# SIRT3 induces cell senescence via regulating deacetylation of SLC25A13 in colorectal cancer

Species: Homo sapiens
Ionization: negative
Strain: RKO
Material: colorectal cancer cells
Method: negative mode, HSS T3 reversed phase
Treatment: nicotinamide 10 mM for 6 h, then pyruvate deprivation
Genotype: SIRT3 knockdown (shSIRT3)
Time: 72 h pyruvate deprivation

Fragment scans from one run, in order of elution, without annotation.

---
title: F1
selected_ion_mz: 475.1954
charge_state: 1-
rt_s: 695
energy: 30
MZ: [78.9572, 149.0589, 150.0625, 214.0477, 251.2005, 277.2160, 278.2194, 279.2315]
h: [7, 89, 4, 4, 37, 31, 100, 26]

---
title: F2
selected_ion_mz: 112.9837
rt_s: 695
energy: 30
MZ: [68.9939, 69.0327, 85.0275, 97.9294]
h: [100, 11, 12, 13]

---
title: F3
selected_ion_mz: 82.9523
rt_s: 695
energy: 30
MZ: [66.9574, 82.9523]
h: [5, 100]

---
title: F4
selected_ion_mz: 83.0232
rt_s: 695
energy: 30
MZ: [66.9574, 83.0232]
h: [18, 100]

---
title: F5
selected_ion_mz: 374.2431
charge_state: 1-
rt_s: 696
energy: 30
MZ: [374.1442, 374.2434, 374.3224, 374.3420]
h: [1, 100, 1, 1]

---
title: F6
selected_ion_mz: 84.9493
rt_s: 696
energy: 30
MZ: [68.9545, 84.9493]
h: [4, 100]

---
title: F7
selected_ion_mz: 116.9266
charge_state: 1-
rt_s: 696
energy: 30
MZ: [73.0277, 99.9239, 100.9241, 116.9266]
h: [3, 14, 2, 100]

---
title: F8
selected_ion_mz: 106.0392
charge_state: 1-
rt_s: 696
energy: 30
MZ: [64.0175, 65.0128, 106.0392]
h: [10, 16, 100]

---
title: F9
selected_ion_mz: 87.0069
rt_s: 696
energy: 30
MZ: [59.0121, 67.7337, 67.7377, 85.4577, 87.0069]
h: [8, 22, 9, 2, 100]

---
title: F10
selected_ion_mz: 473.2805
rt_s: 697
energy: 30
MZ: [196.0365, 277.2160, 473.2807]
h: [5, 70, 100]

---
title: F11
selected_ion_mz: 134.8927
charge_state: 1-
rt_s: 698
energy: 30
MZ: [65.0126, 92.0235, 99.9239, 106.0392, 134.8928]
h: [1, 10, 2, 1, 100]

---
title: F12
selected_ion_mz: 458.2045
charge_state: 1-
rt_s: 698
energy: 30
MZ: [82.9523, 83.0232, 84.0073, 152.9939]
h: [100, 34, 25, 5]

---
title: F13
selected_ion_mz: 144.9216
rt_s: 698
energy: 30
MZ: [77.0126, 81.0325, 83.0484, 84.0515, 99.0797, 99.9240, 100.9316, 101.0589, 102.0328, 102.0623, 115.9189, 116.9190, 118.0393]
h: [5, 4, 89, 6, 8, 4, 28, 100, 16, 5, 97, 9, 100]

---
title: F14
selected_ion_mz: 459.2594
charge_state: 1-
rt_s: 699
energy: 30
MZ: [82.9522, 83.0233, 84.0072, 84.9493, 152.9940, 374.2422]
h: [36, 21, 100, 39, 5, 4]

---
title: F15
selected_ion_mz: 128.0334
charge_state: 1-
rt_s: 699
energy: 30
MZ: [60.9772, 82.0278, 85.0277, 101.0225, 128.0334]
h: [1, 1, 11, 5, 100]

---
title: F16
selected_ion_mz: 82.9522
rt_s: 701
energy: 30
MZ: [66.9574, 82.9523]
h: [4, 100]

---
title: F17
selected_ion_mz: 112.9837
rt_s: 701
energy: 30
MZ: [68.9940, 69.0327, 85.0275, 97.9293]
h: [100, 9, 5, 18]

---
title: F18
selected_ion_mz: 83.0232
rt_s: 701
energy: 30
MZ: [66.9574, 83.0232]
h: [22, 100]

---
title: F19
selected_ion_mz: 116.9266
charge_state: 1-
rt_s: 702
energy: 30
MZ: [73.0277, 99.9239, 100.9241, 116.9266]
h: [3, 14, 2, 100]

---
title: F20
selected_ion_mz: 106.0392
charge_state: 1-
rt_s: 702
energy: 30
MZ: [64.0175, 65.0127, 106.0391]
h: [11, 18, 100]

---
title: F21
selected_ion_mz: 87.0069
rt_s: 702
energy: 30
MZ: [68.8022, 68.8060, 72.0540, 87.0069]
h: [7, 6, 3, 100]

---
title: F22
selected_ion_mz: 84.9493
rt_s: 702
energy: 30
MZ: [57.9915, 68.9545, 84.9493]
h: [1, 4, 100]

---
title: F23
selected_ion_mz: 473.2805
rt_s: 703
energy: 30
MZ: [78.9571, 140.0099, 196.0363, 277.2159, 473.2806]
h: [3, 2, 8, 58, 100]

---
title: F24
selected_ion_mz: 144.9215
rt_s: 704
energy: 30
MZ: [70.0314, 70.0347, 81.0326, 83.0484, 99.0796, 100.9314, 101.0589, 102.0328, 102.0619, 115.9187, 116.9189, 118.0391, 119.0427]
h: [5, 4, 5, 86, 7, 19, 100, 6, 4, 89, 6, 86, 4]

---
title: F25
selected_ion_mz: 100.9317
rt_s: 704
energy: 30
MZ: [54.9903, 57.0327, 58.0279, 59.0118, 73.0275, 74.0227, 100.9316]
h: [2, 14, 4, 9, 16, 15, 100]

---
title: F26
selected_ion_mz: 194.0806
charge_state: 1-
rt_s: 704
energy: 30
MZ: [106.0391, 179.0570, 194.0806]
h: [1, 1, 100]

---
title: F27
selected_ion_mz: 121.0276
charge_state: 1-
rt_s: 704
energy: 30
MZ: [66.0330, 67.0283, 79.0283, 93.0325, 94.0279, 108.0197, 121.0276]
h: [1, 1, 1, 1, 16, 1, 100]

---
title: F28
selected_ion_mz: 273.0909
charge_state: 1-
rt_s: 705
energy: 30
MZ: [93.0327, 94.0358, 273.0913]
h: [100, 5, 87]

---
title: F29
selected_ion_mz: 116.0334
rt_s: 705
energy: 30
MZ: [73.0276, 99.9239, 100.9240]
h: [17, 100, 5]

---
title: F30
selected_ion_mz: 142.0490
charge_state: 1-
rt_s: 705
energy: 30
MZ: [78.9170, 99.0432, 113.9247, 116.0235, 142.0490]
h: [5, 8, 7, 21, 100]
